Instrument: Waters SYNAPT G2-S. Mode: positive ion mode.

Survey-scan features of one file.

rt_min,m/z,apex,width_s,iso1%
10.69,508.015,5.1e2,6,-
10.69,516.685,2.9e2,7,-
10.69,280.240,2.0e2,3,-
10.69,1052.365,4.1e2,6,-
10.69,369.250,2.6e2,6,-
10.69,523.369,2.3e2,14,-
10.70,385.076,3.5e2,7,-
10.70,511.199,2.3e2,8,-
10.70,187.148,4.6e2,6,-
10.70,183.197,3.7e2,6,-
10.70,790.122,3.3e2,12,-
10.70,341.102,3.1e2,6,-
10.70,651.540,2.6e2,4,-
10.70,187.131,1.9e2,5,-
10.72,932.543,1.9e2,6,-
10.76,395.323,3.7e2,5,-
10.76,836.565,3.3e2,8,-
10.76,510.697,3.2e2,7,-
10.76,335.309,1.8e2,4,-
10.78,527.688,5.0e2,6,-
10.78,1005.367,3.6e2,7,-
10.78,345.251,3.2e2,17,-
10.78,370.302,1.8e2,7,-
10.78,885.572,2.6e2,5,-
10.78,652.552,2.2e2,6,-
10.78,339.235,1.8e2,6,-
10.78,330.263,1.6e2,2,-
10.78,376.267,1.5e2,4,-
10.79,887.578,4.2e2,13,-
10.79,1054.355,3.0e2,6,-
10.79,229.092,2.9e2,7,-
10.79,256.971,1.9e2,6,-
10.79,199.184,3.4e2,3,-
10.79,932.556,3.1e2,2,-
10.79,263.242,2.6e2,9,-
10.79,59.062,2.0e2,4,-
10.79,373.340,1.6e2,2,-
10.79,668.549,4.9e2,5,-
10.79,685.518,3.4e2,2,-
10.79,1035.406,2.8e2,8,-
10.79,583.335,1.6e2,2,-
10.80,651.550,5.6e2,6,-
10.80,365.113,2.6e2,3,-
10.80,261.135,2.5e2,3,-
10.80,653.559,4.4e2,5,-
10.80,183.116,3.1e2,8,-
10.80,339.231,2.1e2,2,-
10.80,788.491,1.5e2,4,-
10.80,1034.401,5.5e2,3,-
10.80,325.222,2.0e2,2,-
10.81,1052.342,4.2e2,2,-
10.81,339.237,2.8e2,1,-
10.82,133.067,1.9e2,2,-
10.82,341.308,5.5e2,4,-
10.82,1004.340,4.4e2,2,-
10.82,769.147,4.0e2,1,-
10.82,124.027,3.1e2,9,-
10.82,912.580,2.8e2,4,-
10.82,374.316,2.1e2,3,-
10.82,302.293,2.0e2,2,-
10.82,411.293,5.0e2,4,-
10.82,888.589,2.9e2,9,-
10.82,659.514,2.9e2,2,-
10.82,293.217,2.8e2,3,-
10.82,197.132,2.2e2,5,-
10.82,838.573,1.9e2,3,-
10.82,370.303,1.4e2,2,-
10.83,385.248,3.6e2,3,-
10.83,926.530,3.3e2,10,-
10.83,369.251,3.1e2,5,-
10.83,382.264,3.0e2,2,-
10.83,516.690,4.3e2,3,-
10.83,139.127,2.1e2,10,-
10.83,83.000,1.9e2,3,-
10.83,261.132,4.0e2,3,-
10.83,814.569,3.9e2,3,-
10.83,366.289,3.4e2,2,-
10.83,508.009,3.4e2,3,-
10.83,912.567,3.0e2,3,-
10.83,926.544,2.5e2,2,-
10.83,567.330,2.5e2,2,-
10.83,106.089,2.4e2,3,-
10.83,528.190,1.8e2,5,-
10.84,311.132,4.0e2,7,-
10.84,1035.398,2.1e2,1,-
10.84,161.101,2.0e2,2,-
10.84,256.969,1.7e2,2,-
10.84,503.682,4.2e2,2,-
10.84,685.525,4.1e2,3,-
10.84,385.241,3.9e2,1,-
10.84,654.566,3.4e2,8,-
10.85,177.131,2.3e2,9,-
10.85,651.551,5.4e2,1,-
10.85,931.555,3.5e2,3,-
10.85,395.299,1.8e2,4,-
10.86,545.251,4.3e2,2,-
10.86,1006.367,2.8e2,3,-
10.86,411.288,2.7e2,4,-
10.86,835.542,1.9e2,1,-
10.86,1035.414,1.4e2,3,-
10.87,259.261,4.2e2,4,-
10.87,308.215,3.1e2,5,-
10.87,1005.373,2.7e2,3,-
10.87,1026.344,1.5e2,3,-
10.88,330.259,4.3e2,3,-
10.88,295.234,1.5e2,2,-
10.89,1031.388,5.5e2,3,-
10.89,836.561,4.8e2,2,-
10.89,887.571,2.9e2,4,-
10.89,124.090,3.3e2,5,-
10.89,341.100,3.1e2,8,-
10.89,508.020,2.6e2,2,-
10.89,149.028,2.5e2,4,-
10.89,289.261,2.4e2,3,-
10.89,511.200,1.9e2,5,-
10.90,343.237,4.4e2,4,-
10.90,293.215,3.5e2,2,-
10.91,925.551,2.0e2,2,-
10.91,1053.352,1.8e2,2,-
10.91,790.114,3.0e2,2,-
10.91,788.547,2.6e2,2,-
10.91,911.566,5.3e2,12,-
10.91,770.138,3.7e2,2,-
10.91,583.333,2.6e2,3,-
10.91,950.312,2.1e2,4,-
10.91,177.131,1.6e2,1,-
10.92,931.547,5.4e2,9,-
10.92,685.518,5.4e2,3,-
10.92,1020.391,2.6e2,3,-
10.92,524.272,2.5e2,5,-
10.92,810.542,2.2e2,2,-
10.92,236.174,1.3e2,2,-
10.92,933.552,2.7e2,4,-
10.92,395.324,1.6e2,2,-
10.92,106.088,2.8e2,2,-
10.92,376.266,2.6e2,9,-
10.92,912.583,2.4e2,2,-
10.93,366.290,2.9e2,3,-
10.93,1034.415,1.8e2,2,-
10.93,330.330,2.9e2,2,-
10.93,199.186,2.7e2,4,-
10.93,263.243,2.7e2,7,-
10.93,771.530,2.5e2,3,-
10.93,342.315,2.3e2,6,-
10.93,325.220,2.2e2,4,-
10.94,385.075,4.6e2,7,-
10.95,888.580,3.5e2,4,-
10.95,1020.383,3.4e2,9,-
10.95,837.561,3.1e2,8,-
10.95,337.248,2.2e2,4,-
10.96,885.573,1.9e2,4,-
10.96,814.577,4.8e2,6,-
10.96,383.226,2.3e2,7,-
10.96,834.536,2.1e2,2,-
10.96,301.083,2.0e2,4,-
10.96,149.063,5.2e2,4,-
10.99,281.250,2.4e2,3,-
10.99,339.234,2.2e2,5,-
10.99,183.199,1.9e2,3,-
11.00,154.126,2.0e2,6,-
11.00,631.570,5.3e2,5,-
11.00,605.561,4.0e2,3,-
11.00,411.291,2.7e2,5,-
11.00,1021.386,2.5e2,5,-
11.00,1032.378,2.3e2,5,-
11.00,308.211,2.0e2,6,-
11.00,109.105,2.0e2,4,-
11.01,187.149,4.4e2,8,-
11.01,227.205,2.9e2,4,-
11.01,651.552,5.0e2,3,-
11.01,1034.412,3.5e2,4,-
11.01,978.336,3.4e2,11,-
11.01,245.233,3.3e2,9,-
11.01,835.544,3.0e2,5,-
11.01,281.255,2.7e2,5,-
11.01,516.696,2.3e2,5,-
11.01,911.590,2.0e2,3,-
11.01,344.304,1.4e2,2,-
11.01,285.296,5.2e2,6,-
11.01,859.546,3.2e2,9,-
11.01,429.050,2.9e2,4,-
11.01,373.315,2.8e2,6,-
11.01,659.514,2.4e2,4,-
11.02,788.563,4.0e2,2,-
11.02,885.562,3.6e2,18,-
11.02,790.113,2.8e2,4,-
11.02,325.224,2.3e2,8,-
11.02,83.000,1.6e2,3,-
11.02,628.514,1.5e2,3,-
11.03,194.122,3.6e2,5,-
11.03,259.260,3.2e2,8,-
11.03,947.526,1.8e2,5,-
11.03,345.283,1.6e2,4,-
11.03,136.065,4.7e2,9,-
11.03,887.568,4.4e2,2,-
11.03,451.313,2.8e2,10,-
11.03,187.130,2.1e2,2,-
11.03,139.126,1.7e2,6,-
11.03,149.027,1.5e2,3,-
11.03,669.551,3.8e2,8,-
